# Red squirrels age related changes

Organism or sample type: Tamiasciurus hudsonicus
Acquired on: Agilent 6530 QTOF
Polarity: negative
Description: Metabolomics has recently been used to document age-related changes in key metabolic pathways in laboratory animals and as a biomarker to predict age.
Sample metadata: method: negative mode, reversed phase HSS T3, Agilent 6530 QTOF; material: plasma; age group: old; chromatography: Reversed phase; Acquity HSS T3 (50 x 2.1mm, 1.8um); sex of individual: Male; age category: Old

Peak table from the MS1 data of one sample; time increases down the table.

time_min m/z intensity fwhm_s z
4.87 198.045 1.5e3 9 -
4.87 383.985 1.5e3 7 -
4.87 225.052 1.3e3 8 -
4.87 187.014 7.6e3 12 1
4.87 326.088 2.6e3 10 1
4.87 256.927 1.7e3 9 -
4.87 349.088 1.7e3 5 -
4.87 349.909 1.5e3 7 -
4.88 255.822 4.1e3 15 -
4.88 259.013 2.9e3 11 1
4.88 433.145 1.4e3 6 -
4.89 308.113 3.5e3 6 -
4.89 293.891 1.7e3 8 -
4.89 195.809 1.4e3 7 -
4.90 309.118 1.4e3 9 -
4.91 289.897 5.1e3 8 1
4.91 134.061 2.2e3 6 -
4.91 85.067 1.5e3 9 -
4.91 343.073 1.4e3 10 -
4.92 357.110 3.5e3 5 -
4.92 160.842 8.2e3 14 -
4.92 236.009 4.7e3 7 -
4.92 257.819 4.1e3 13 -
4.92 379.091 3.0e3 5 1
4.92 340.890 2.6e3 6 -
4.92 216.025 1.9e3 5 -
4.92 197.807 1.6e3 8 -
4.93 246.038 6.8e3 7 1
4.93 214.027 4.3e3 7 -
4.93 338.892 2.4e3 6 -
4.93 557.260 1.4e3 7 -
4.93 358.110 1.4e3 4 -
4.94 165.021 2.1e3 8 -
4.94 259.816 1.4e3 16 -
4.94 238.008 1.3e3 7 -
4.96 162.839 8.0e3 15 -
4.97 189.076 2.8e3 6 -
4.97 164.836 2.7e3 14 -
5.00 175.062 5.7e3 6 -
5.02 238.072 2.2e3 7 -
5.07 151.040 1.5e3 5 -
5.07 121.029 3.6e3 5 -
5.14 203.081 1.8e3 5 -
5.17 293.115 2.4e3 8 -
5.17 205.011 1.8e3 6 -
5.26 273.007 3.2e3 12 1
5.26 197.025 1.6e3 11 -
5.26 257.071 1.5e3 5 -
5.29 252.087 2.0e3 9 -
5.32 207.836 2.1e3 29 -
5.34 261.103 5.1e3 5 1
5.34 89.025 1.6e3 24 -
5.36 259.109 2.7e3 5 -
5.36 215.033 1.8e3 53 -
5.37 190.928 1.3e3 32 -
5.44 273.011 2.1e3 6 -
5.45 256.964 1.6e3 5 -
5.45 199.016 1.4e3 6 -
5.46 297.064 9.0e3 5 1
5.46 266.995 3.5e3 6 1
5.46 264.907 2.3e3 6 -
5.46 201.076 2.0e3 5 -
5.46 199.019 1.4e3 7 -
5.47 131.071 8.3e3 5 1
5.47 262.910 4.4e3 5 -
5.47 197.013 4.2e3 4 -
5.47 359.036 2.7e3 4 1
5.47 263.902 2.6e3 7 -
5.47 261.903 3.4e3 7 -
5.52 203.092 2.0e3 5 -
5.52 91.056 1.6e3 8 -
5.54 163.040 6.8e3 12 1
5.57 164.928 2.0e3 9 -
5.58 197.023 1.6e3 23 -
5.59 202.071 1.3e3 12 -
5.60 220.061 1.8e3 6 -
5.62 363.145 1.5e3 7 -
5.64 255.935 1.9e3 6 -
5.64 256.948 1.3e3 4 -
5.65 189.030 5.0e3 6 1
5.65 285.131 3.9e3 4 1
5.65 257.935 1.7e3 5 -
5.65 267.047 1.6e3 7 -
5.65 248.101 1.6e3 4 -
5.66 59.015 8.9e3 5 -
5.66 261.030 2.1e3 6 -
5.66 467.134 1.8e3 5 -
5.67 431.154 1.5e3 5 1
5.72 336.073 1.3e3 7 -
5.74 257.819 2.2e3 176 -
5.75 260.053 1.6e3 6 -
5.76 299.077 9.1e3 8 1
5.76 175.037 1.7e3 10 -
5.79 151.040 2.1e3 5 -
5.82 265.075 8.6e3 7 1
5.86 363.110 1.3e3 7 -
5.87 181.049 1.8e3 6 -
5.88 222.978 1.9e3 7 -
5.90 233.006 3.0e3 6 -
5.90 121.030 3.0e3 6 -
5.93 188.093 5.4e3 6 -
5.95 173.082 1.8e3 5 -
5.96 293.124 2.2e3 4 1
5.97 175.097 2.9e3 5 -
5.97 189.111 1.8e3 4 -
6.03 252.087 1.4e3 5 -
6.10 170.082 2.3e3 5 -
6.25 316.095 2.5e3 4 -
6.25 164.928 1.7e3 20 -
6.31 199.058 2.3e3 5 -
6.31 179.055 1.8e3 128 -
6.31 189.030 1.6e3 6 -
6.40 299.077 3.1e3 7 -
6.43 231.077 4.1e3 5 1
6.43 135.044 1.7e3 4 -
6.48 429.117 2.6e3 5 1
6.48 158.117 1.5e3 5 -
6.49 397.105 3.9e3 5 1
6.49 419.089 1.3e3 5 -
6.51 203.091 1.9e3 5 -
6.53 189.030 1.8e3 6 -
6.53 185.082 1.6e3 4 -
6.55 199.058 3.7e3 6 -
6.58 207.052 1.4e3 4 -
6.60 249.088 6.6e3 5 -
6.66 233.043 8.0e3 5 1
6.66 223.014 5.2e3 5 1
6.66 59.015 3.5e3 4 -
6.66 353.102 3.1e3 4 1
6.66 250.035 1.8e3 4 -
6.73 361.150 6.3e3 7 1
6.73 239.144 1.5e3 6 -
6.73 283.133 4.5e3 5 1
6.73 381.111 4.4e3 6 -
6.73 383.110 1.9e3 4 -
6.73 403.092 1.7e3 5 1
6.74 413.122 3.4e3 5 1
6.78 231.088 1.3e3 6 -
6.81 241.118 2.3e3 5 -
6.83 283.082 4.5e3 6 -
6.83 273.095 2.0e3 3 -
6.84 215.033 1.4e3 7 -
6.88 273.130 1.7e3 5 -
6.93 361.150 2.6e3 8 1
6.98 242.944 1.4e3 47 -
7.03 140.986 3.6e3 221 -
7.06 102.957 1.8e3 55 -
7.07 361.147 1.3e3 6 -
7.09 207.009 1.7e3 12 -
7.14 167.035 1.8e3 8 -
7.15 202.054 1.4e3 5 -
7.17 199.007 8.8e3 12 -
7.17 413.173 2.1e3 4 -
7.18 423.203 1.3e3 4 -
7.19 143.071 3.0e3 9 1
7.20 223.014 1.6e3 7 -
7.21 206.082 2.6e3 6 -
7.21 967.004 1.6e3 208 -
7.22 159.066 2.0e3 5 -
7.23 233.043 2.7e3 6 -
7.24 174.956 6.1e3 188 -
7.24 211.061 2.3e3 5 -
7.27 197.021 1.5e3 8 -
7.30 215.033 1.4e3 36 -
7.32 230.056 2.7e3 5 -
7.33 240.085 5.3e3 5 -
7.33 208.074 2.1e3 5 -
7.33 130.087 2.0e3 6 -
7.43 203.092 1.3e3 6 -
7.43 361.150 1.5e3 6 -
7.48 180.973 2.0e3 189 -
7.48 363.138 1.8e3 4 -
7.51 199.012 1.5e3 8 -
7.53 179.045 2.1e3 3 -
7.53 137.097 1.7e3 4 -
7.54 199.097 7.1e3 5 1
7.54 413.122 5.8e3 5 1
7.54 403.093 2.9e3 5 -
7.54 435.105 1.4e3 5 -
7.55 181.087 2.7e3 5 1
7.61 184.098 1.3e3 5 -
7.63 208.061 1.5e3 7 -
7.64 222.991 1.8e3 6 -
7.66 245.093 2.2e3 6 -
7.66 217.107 1.9e3 5 -
7.68 337.149 1.6e3 6 -
7.70 229.016 1.4e3 6 -
7.73 421.136 4.1e3 5 1
7.73 375.132 2.9e3 4 1
7.73 411.108 1.8e3 5 1
7.77 164.928 1.8e3 125 -
7.79 145.043 7.8e3 6 1
7.79 190.928 1.4e3 77 -
7.81 144.045 1.3e3 5 -
7.82 201.112 1.8e3 5 -
7.84 178.977 2.3e3 218 -
7.85 291.108 3.0e3 6 -
7.86 469.115 3.2e3 3 1
7.86 199.097 2.7e3 5 -
7.87 207.082 3.8e3 4 -
7.87 274.069 2.2e3 5 -
7.87 186.113 2.1e3 5 -
7.88 401.182 3.7e3 5 1
7.88 215.091 4.8e3 5 1
7.88 279.122 3.0e3 4 -
7.89 172.097 3.6e3 5 -
7.90 197.022 1.5e3 31 -
7.93 336.105 1.5e3 5 -
7.93 207.836 2.4e3 114 -
7.94 207.053 1.4e3 7 -
7.99 353.041 1.9e3 6 -
8.00 363.070 3.5e3 5 1
8.00 175.022 1.4e3 7 -
8.05 242.944 1.5e3 57 -
8.08 197.025 2.3e3 9 -
8.08 303.108 1.9e3 23 -
8.10 313.081 2.2e3 6 1
8.11 205.839 2.4e3 115 -
8.15 399.164 1.4e3 6 -
8.16 401.182 7.5e3 6 1
8.27 197.022 1.4e3 28 -
8.39 297.037 2.8e3 6 1
8.39 575.198 2.3e3 4 -
8.39 201.112 1.3e3 4 -
8.40 205.011 1.6e3 6 -
8.41 194.983 1.8e3 8 -
8.41 222.001 1.5e3 8 -
8.45 195.063 4.2e3 5 1
8.45 215.091 2.5e3 6 -
8.46 145.086 3.6e3 7 -
8.55 215.032 1.3e3 10 -
8.57 171.066 6.3e3 5 1
8.57 255.821 1.8e3 6 -
8.61 475.092 4.3e3 10 1
8.61 405.092 4.2e3 4 1
8.61 481.110 4.2e3 3 -
8.61 782.219 1.7e3 4 -
8.62 414.125 8.7e3 10 1
8.62 404.095 2.5e3 7 -
8.62 479.115 1.3e3 4 -
8.63 509.971 5.0e3 7 -
8.63 775.227 3.5e3 7 1
8.63 197.807 1.4e3 7 -
8.63 791.202 1.3e3 7 -
8.63 445.060 1.5e3 6 1
8.64 818.140 9.1e3 7 -
8.64 143.086 5.0e3 6 -
8.64 820.141 2.3e3 7 1
8.65 221.133 3.5e3 5 -
8.65 283.134 2.6e3 6 1
8.65 408.130 2.1e3 6 1
8.65 729.232 1.5e3 5 1
8.66 473.005 2.3e3 11 1
8.66 443.105 2.0e3 6 1
8.66 783.177 1.5e3 9 1
8.66 894.312 1.5e3 6 2
8.66 441.122 1.4e3 9 -
8.67 391.139 4.5e3 6 1
8.67 435.164 2.0e3 9 -
8.68 819.143 3.9e3 7 -
8.68 521.240 2.6e3 5 1
8.68 175.097 2.4e3 8 -
8.68 779.247 1.7e3 7 -
8.68 755.248 1.3e3 6 1
8.68 479.110 1.6e3 9 -
8.69 491.063 1.4e3 6 1
8.70 771.217 2.2e3 4 -
8.70 565.988 1.6e3 10 -
8.70 465.069 1.3e3 7 1
8.71 781.216 4.1e3 10 1
8.72 481.109 4.3e3 6 1
8.72 471.009 3.4e3 10 -
8.72 471.077 2.6e3 6 1
8.73 187.097 1.9e3 4 -
8.73 550.210 1.7e3 5 1
8.73 157.086 1.4e3 6 -
8.76 272.054 1.3e3 4 -
8.85 145.087 2.9e3 5 -
8.85 219.123 2.7e3 6 -
8.86 242.944 1.4e3 12 -
8.88 217.107 2.4e3 8 1
8.88 151.040 1.4e3 6 -
8.89 275.105 1.8e3 5 -
8.90 143.071 1.3e3 9 -
8.91 359.126 2.5e3 5 1
8.91 304.080 1.5e3 5 -
8.97 325.092 2.2e3 6 -
8.98 164.927 1.7e3 32 -
8.99 184.098 1.4e3 5 -
9.05 159.102 2.9e3 6 1
9.05 509.989 1.6e3 5 -
9.06 477.109 2.6e3 5 1
9.06 473.093 2.3e3 5 1
9.07 717.289 8.7e3 3 1
9.07 483.125 3.6e3 6 1
9.07 473.022 2.4e3 4 1
9.07 785.242 1.6e3 4 -
9.07 348.318 1.5e3 4 -
9.07 775.249 1.5e3 4 1
9.08 405.109 8.1e3 5 1
9.08 507.993 1.9e3 4 -
9.24 242.944 1.4e3 15 -
9.28 197.023 1.3e3 16 -
9.29 363.180 1.4e3 4 -
9.30 179.042 2.1e3 4 -
9.42 262.113 2.3e3 6 1
9.45 197.024 1.3e3 15 -
9.47 349.106 1.8e3 4 -
9.47 313.130 1.7e3 5 -
9.47 401.181 1.3e3 6 -
9.51 215.129 1.5e3 4 -
9.52 180.973 1.9e3 65 -
9.54 164.927 1.8e3 42 -
9.55 369.119 1.8e3 5 1
9.57 345.134 2.2e3 5 1
9.62 179.055 1.6e3 23 -
9.65 345.151 1.8e3 3 -
9.65 347.150 1.4e3 5 -
9.71 175.097 6.2e3 6 1
9.77 189.113 2.0e3 6 -
9.78 230.082 4.0e3 5 1
9.82 245.150 6.7e3 7 -
9.86 217.108 4.4e3 6 1
9.87 247.153 1.8e3 5 -
9.89 179.055 1.3e3 42 -
9.96 205.839 3.0e3 110 -
10.04 140.986 3.4e3 560 -
10.10 335.207 1.9e3 4 1
10.11 523.219 1.3e3 7 1
10.20 189.113 2.4e3 5 -
10.24 345.155 3.3e3 5 -
10.32 145.087 9.1e3 6 1
10.33 242.944 1.5e3 90 -
10.34 321.156 2.8e3 6 -
10.49 207.836 2.8e3 110 -
10.54 210.040 1.7e3 6 -
10.56 132.867 2.0e3 460 -
10.58 245.139 1.5e3 9 -
10.61 134.865 2.3e3 176 -
10.61 385.186 1.4e3 7 -
10.63 203.128 8.2e3 5 -
10.64 203.129 8.2e3 6 1
10.64 135.045 1.9e3 5 -
10.64 264.013 1.5e3 6 -
10.65 247.022 3.9e3 5 1
10.66 236.993 3.3e3 6 1
10.75 525.234 1.5e3 5 1
10.75 197.022 1.4e3 75 -
10.79 431.099 6.6e3 5 1
10.82 487.305 1.9e3 6 1
10.83 242.944 1.5e3 10 -
10.84 782.384 2.0e3 4 -
10.84 309.077 1.8e3 6 -
10.86 359.135 8.5e3 5 1
10.86 313.130 3.8e3 6 1
10.87 349.106 7.7e3 6 1
10.89 363.180 1.8e3 4 -
10.91 425.146 4.1e3 5 1
10.93 271.050 2.1e3 6 -
10.93 247.154 1.5e3 5 -
10.94 162.838 4.2e3 10 -
10.94 419.168 1.8e3 5 1
10.94 515.288 1.5e3 5 -
10.94 160.842 4.7e3 10 -
10.94 397.184 4.2e3 4 1
10.94 245.056 3.0e3 5 -
10.94 277.065 2.6e3 5 -
10.94 276.993 2.1e3 4 -
10.94 267.040 1.6e3 6 -
10.94 419.165 1.6e3 5 1
10.94 349.936 1.5e3 6 -
10.94 441.151 1.3e3 4 -
10.95 311.963 3.3e3 5 1
10.95 223.074 3.1e3 5 1
10.95 125.097 2.1e3 5 -
10.95 347.940 1.4e3 5 -
10.96 267.037 1.7e3 5 -
10.99 317.125 1.5e3 4 1
10.99 385.187 1.6e3 5 -
11.04 149.060 3.8e3 5 1
11.04 311.899 1.6e3 7 -
11.04 217.047 1.6e3 5 -
11.05 309.902 1.5e3 6 -
11.12 321.134 6.9e3 5 1
11.12 231.123 3.7e3 5 1
11.14 485.167 2.7e3 4 -
11.14 207.050 1.6e3 6 -
11.15 207.930 1.5e3 46 -
11.21 227.129 1.3e3 5 -
11.22 271.116 1.6e3 6 -
11.24 359.171 4.8e3 5 1
11.25 957.969 1.4e3 153 1
11.25 207.055 1.4e3 5 -
11.27 171.102 8.0e3 8 1
11.33 413.174 4.8e3 4 1
11.35 423.202 3.8e3 5 1
11.37 359.172 2.0e3 4 -
11.37 207.051 1.7e3 21 -
11.40 249.079 1.5e3 13 -
11.55 485.166 2.4e3 5 1
